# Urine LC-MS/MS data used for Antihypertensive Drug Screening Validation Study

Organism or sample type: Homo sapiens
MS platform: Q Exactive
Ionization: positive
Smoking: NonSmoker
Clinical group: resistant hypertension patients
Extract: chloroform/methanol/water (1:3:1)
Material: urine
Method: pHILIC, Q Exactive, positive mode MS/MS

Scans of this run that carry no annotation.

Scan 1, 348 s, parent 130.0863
58.0656:188, 67.0544:38, 70.0649:30, 73.0288:57, 84.0444:72, 84.0810:487, 85.0285:154, 94.0649:76,
95.0495:29, 112.0758:1000, 130.0867:539

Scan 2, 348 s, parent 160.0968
55.0547:41, 56.0498:95, 57.0336:39, 69.0334:124, 70.0654:136, 72.0810:32, 86.0603:256, 96.0809:45,
98.0601:423, 100.0754:1000, 124.0761:67, 142.0862:437, 160.0965:205

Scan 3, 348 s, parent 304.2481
53.0024:64, 55.0545:120, 69.0701:688, 83.0858:33, 85.0287:104, 111.1165:1000, 199.1687:123

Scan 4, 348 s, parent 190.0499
81.0337:95, 89.0389:148, 110.0598:214, 116.0498:227, 134.0610:40, 149.0713:36, 162.0551:1000, 190.0488:409

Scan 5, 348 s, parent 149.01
59.0494:20, 62.9296:204, 67.0544:22, 73.0644:58, 106.0527:446, 121.9655:53, 125.9979:516, 134.0478:1000

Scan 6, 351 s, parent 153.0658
53.0389:75, 74.0964:67, 80.0492:121, 92.0497:535, 96.0443:125, 105.0333:130, 108.0443:230, 110.0599:154,
121.9654:93, 126.0553:185, 130.0501:68, 136.0393:60, 144.9830:57, 153.0667:1000

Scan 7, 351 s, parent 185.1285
69.0334:51, 70.0655:148, 72.0809:82, 97.0761:53, 98.0600:565, 100.0753:52, 114.0910:62, 125.1076:183,
126.0914:1000, 141.1387:60, 143.1183:91, 170.0800:29, 185.1286:247

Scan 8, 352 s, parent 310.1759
56.0499:47, 65.0387:22, 83.0601:60, 84.0445:634, 85.0288:28, 91.0544:435, 101.0713:26, 129.0656:133,
130.0502:1000, 136.0755:124, 147.0768:97, 247.1076:51, 248.0907:70, 265.1201:149

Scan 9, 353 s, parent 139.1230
56.9653:140, 70.0651:213, 81.0696:20, 82.0652:32, 95.0601:21, 96.0809:42, 97.0758:326, 98.0961:156,
109.0764:32, 110.0838:78, 111.0920:283, 121.0394:72, 124.0998:23, 139.1233:1000

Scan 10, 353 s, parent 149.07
59.0489:16, 62.9295:166, 67.0544:16, 73.0650:31, 97.0521:13, 106.0527:293, 121.9667:18, 125.9978:330,
134.0478:648, 149.0713:1000

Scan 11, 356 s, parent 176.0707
53.0389:128, 62.9293:50, 81.0336:1000, 96.0442:224, 176.0720:56

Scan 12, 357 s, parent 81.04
53.0389:34, 53.9978:364, 54.0343:1000

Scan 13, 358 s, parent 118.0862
55.0542:29, 58.0655:1000, 72.0444:62, 76.0759:542, 88.9488:28, 100.0753:514, 118.0858:333

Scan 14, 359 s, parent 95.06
53.9978:1000, 54.0343:704, 55.0419:21, 67.0294:26, 68.0496:33, 95.0602:252

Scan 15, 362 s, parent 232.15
57.0336:44, 60.0809:36, 74.0934:27, 84.0802:37, 85.0286:1000, 85.8631:29, 152.0712:56, 167.0947:62,
173.0815:144, 232.1531:351

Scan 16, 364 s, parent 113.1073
53.0389:55, 56.0497:56, 58.0654:96, 70.0654:1000, 72.0810:62, 79.0538:24, 81.0571:59, 94.0649:26,
95.0600:67, 96.0808:574, 113.1067:325

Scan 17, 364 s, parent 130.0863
58.0655:180, 67.0544:40, 69.0699:30, 73.0282:66, 74.0958:22, 84.0444:39, 84.0809:478, 85.0285:34,
94.0658:26, 95.0495:66, 97.0521:21, 112.0756:1000, 130.0865:450

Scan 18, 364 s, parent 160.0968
55.0543:49, 56.0497:65, 57.0336:50, 69.0336:279, 70.0650:309, 72.0804:28, 86.0597:313, 96.0810:79,
98.0601:962, 98.0960:67, 100.0754:971, 124.0761:127, 142.0864:1000, 160.0968:448

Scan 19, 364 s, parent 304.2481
53.0023:70, 55.0547:120, 69.0700:718, 83.0858:28, 85.0285:43, 91.0543:21, 111.1164:1000, 199.1686:138

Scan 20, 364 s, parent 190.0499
81.0336:95, 89.0389:218, 110.0598:239, 116.0498:284, 134.0595:22, 149.0713:54, 162.0551:1000, 190.0486:431

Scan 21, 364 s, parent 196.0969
65.0388:342, 81.0336:48, 86.0596:68, 91.0543:44, 93.0334:62, 98.9839:54, 100.0755:413, 121.0280:1000,
132.0810:49, 150.0915:163, 155.0820:42, 169.1331:233, 178.0855:275, 196.0959:765

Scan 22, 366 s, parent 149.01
62.9295:307, 73.0644:32, 106.0527:510, 121.9667:37, 125.9977:633, 134.0478:1000, 149.0139:153

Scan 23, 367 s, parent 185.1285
69.0335:48, 70.0654:144, 72.0810:38, 97.0756:35, 98.0601:529, 100.0754:48, 114.0911:26, 125.1077:187,
126.0916:1000, 141.1386:33, 143.1186:94, 185.1291:234

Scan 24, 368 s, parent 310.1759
56.0500:41, 65.0387:24, 83.0601:75, 84.0445:677, 85.0278:22, 91.0544:452, 101.0713:20, 129.0655:129,
130.0502:1000, 136.0755:132, 147.0767:113, 247.1080:34, 248.0908:62, 265.1201:120

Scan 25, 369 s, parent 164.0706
79.0538:68, 91.0543:206, 93.0572:64, 100.0242:81, 100.0756:936, 108.0815:50, 117.0570:120, 118.0349:73,
118.0652:750, 120.0440:50, 136.0755:186, 146.0603:753, 149.0471:62, 164.0715:1000

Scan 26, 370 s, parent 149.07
62.9291:188, 73.0644:21, 79.0411:15, 97.0521:18, 98.0896:13, 106.0526:295, 121.9655:20, 125.9978:383,
134.0478:639, 149.0713:1000

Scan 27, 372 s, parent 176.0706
53.0390:126, 81.0337:1000, 96.0444:206, 176.0721:57

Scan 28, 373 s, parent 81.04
53.0389:30, 53.9977:389, 54.0343:1000

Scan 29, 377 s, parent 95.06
53.9977:1000, 54.0343:818, 68.0496:23, 95.0600:245

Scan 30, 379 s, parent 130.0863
58.0655:145, 67.0544:36, 73.0282:66, 84.0444:23, 84.0809:500, 94.0649:69, 95.0495:28, 112.0756:1000,
130.0866:470

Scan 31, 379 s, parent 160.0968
56.0497:46, 57.0336:44, 68.0496:46, 69.0336:225, 70.0650:323, 86.0597:385, 96.0809:71, 98.0602:1000,
98.0960:67, 100.0756:593, 112.0758:27, 124.0761:130, 142.0866:905, 160.0967:407

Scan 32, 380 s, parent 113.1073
53.0389:50, 56.0497:27, 58.0656:115, 70.0651:1000, 72.0810:26, 79.0545:47, 81.0571:67, 95.0601:65,
96.0810:575, 113.1069:276

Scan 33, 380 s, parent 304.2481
53.0026:52, 55.0548:139, 69.0700:745, 83.0851:27, 85.0286:68, 111.1164:1000, 199.1677:88

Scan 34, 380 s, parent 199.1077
69.0701:592, 70.0655:146, 84.0444:134, 108.0687:169, 109.0764:306, 111.1164:356, 112.0758:229, 121.0759:391,
125.0705:168, 133.0757:206, 135.0914:303, 163.0871:406, 181.0965:337, 199.1074:1000

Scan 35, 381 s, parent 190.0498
81.0336:115, 86.0604:48, 86.8856:21, 89.0388:208, 110.0597:21, 116.0494:236, 134.0595:30, 142.9807:24,
149.0712:39, 162.0548:1000, 177.0332:22, 190.0509:483

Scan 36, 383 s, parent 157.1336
56.0498:20, 58.0655:80, 70.0650:498, 72.0804:76, 88.0753:32, 96.0808:257, 97.0757:26, 111.0553:26,
111.0920:57, 113.1069:1000, 114.0912:156, 125.0706:102, 157.1331:149

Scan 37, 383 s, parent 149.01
59.0493:26, 62.9295:413, 73.0644:27, 106.0526:317, 121.9667:53, 125.9977:1000, 134.0477:804, 149.0125:177

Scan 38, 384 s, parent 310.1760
56.0498:45, 83.0600:59, 84.0445:655, 91.0544:426, 101.0716:31, 129.0655:122, 130.0502:1000, 136.0755:128,
147.0767:99, 247.1079:46, 248.0912:63, 265.1201:128

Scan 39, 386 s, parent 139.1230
52.0619:20, 55.0543:21, 56.9651:28, 70.0649:158, 79.0538:21, 93.0444:41, 96.0808:88, 97.0756:244,
98.0961:156, 110.0838:31, 111.0920:235, 121.0394:139, 124.0998:21, 139.1232:1000

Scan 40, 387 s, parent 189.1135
64.9273:52, 66.0340:395, 91.0535:40, 107.0603:1000, 138.0570:48, 142.8445:47, 144.0192:50, 148.0867:424,
182.2042:49, 189.1125:687

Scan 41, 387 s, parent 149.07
59.0489:35, 62.9294:498, 73.0649:29, 106.0523:256, 107.9867:30, 121.9667:30, 125.9976:1000, 134.0476:657,
149.0711:968

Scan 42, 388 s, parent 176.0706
53.0389:104, 62.9293:36, 81.0337:1000, 96.0444:237, 100.1125:22, 121.9654:55, 176.0699:70

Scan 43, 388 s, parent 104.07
58.0655:70, 60.0809:103, 62.0602:1000, 86.0604:313

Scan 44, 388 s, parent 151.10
64.9275:620, 86.0596:312, 87.0634:921, 89.0596:262, 127.9955:1000

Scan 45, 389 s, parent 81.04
53.9978:431, 54.0343:1000

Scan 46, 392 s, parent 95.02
53.9978:1000, 54.0343:786, 68.0496:26

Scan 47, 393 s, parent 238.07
62.9293:22, 64.9274:448, 117.0546:22, 173.8682:28, 187.8823:110, 191.8805:1000, 214.8943:629, 214.9308:72

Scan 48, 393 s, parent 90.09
55.0547:35, 57.0578:26, 70.0655:101, 72.0811:1000, 90.0912:472

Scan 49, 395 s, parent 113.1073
53.0389:32, 55.0547:20, 56.0497:28, 58.0655:105, 70.0649:1000, 72.0810:25, 81.0571:21, 95.0609:55,
96.0808:543, 113.1078:270

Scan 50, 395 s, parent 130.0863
58.0656:148, 67.0544:56, 69.0699:21, 73.0282:59, 84.0810:489, 94.0649:30, 95.0495:32, 112.0757:1000,
130.0868:403

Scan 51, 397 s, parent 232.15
60.0809:56, 67.9353:25, 85.0286:1000, 173.0815:125, 232.1530:416

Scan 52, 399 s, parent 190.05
66.0339:31, 70.0237:32, 84.0809:57, 85.0650:41, 86.0596:35, 89.0388:159, 107.0603:41, 108.0634:36,
116.0496:263, 144.1028:41, 147.8649:33, 162.0550:1000, 190.0510:330

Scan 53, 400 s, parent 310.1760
56.0499:43, 65.0386:20, 83.0599:69, 84.0445:667, 85.0285:23, 91.0544:391, 101.0713:26, 129.0653:137,
130.0501:1000, 136.0753:124, 147.0768:96, 247.1081:48, 248.0906:64, 265.1202:135

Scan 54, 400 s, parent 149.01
59.0493:36, 62.9293:576, 64.9273:26, 73.0649:42, 106.0525:78, 121.9666:47, 125.9976:1000, 134.0476:180

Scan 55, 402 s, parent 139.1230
56.0796:23, 56.9651:36, 68.0496:23, 70.0649:155, 93.0444:56, 96.0808:25, 97.0765:254, 98.0966:171,
109.0763:53, 111.0920:199, 121.0394:151, 124.0998:32, 139.1230:1000

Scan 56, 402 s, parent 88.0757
53.0389:27, 70.0650:670, 71.0491:41, 88.0753:1000

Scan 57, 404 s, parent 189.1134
66.0340:504, 106.9040:38, 107.0602:1000, 148.0867:469, 189.1126:860

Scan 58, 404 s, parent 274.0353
57.0700:610, 67.9677:492, 70.0655:1000, 105.9574:580, 149.0212:884, 153.0740:695, 260.7571:655

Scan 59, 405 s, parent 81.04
53.9977:452, 54.0343:1000

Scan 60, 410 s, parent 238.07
62.9293:66, 64.9274:525, 173.8681:43, 187.8827:189, 191.8780:1000, 214.8945:508, 214.9285:110
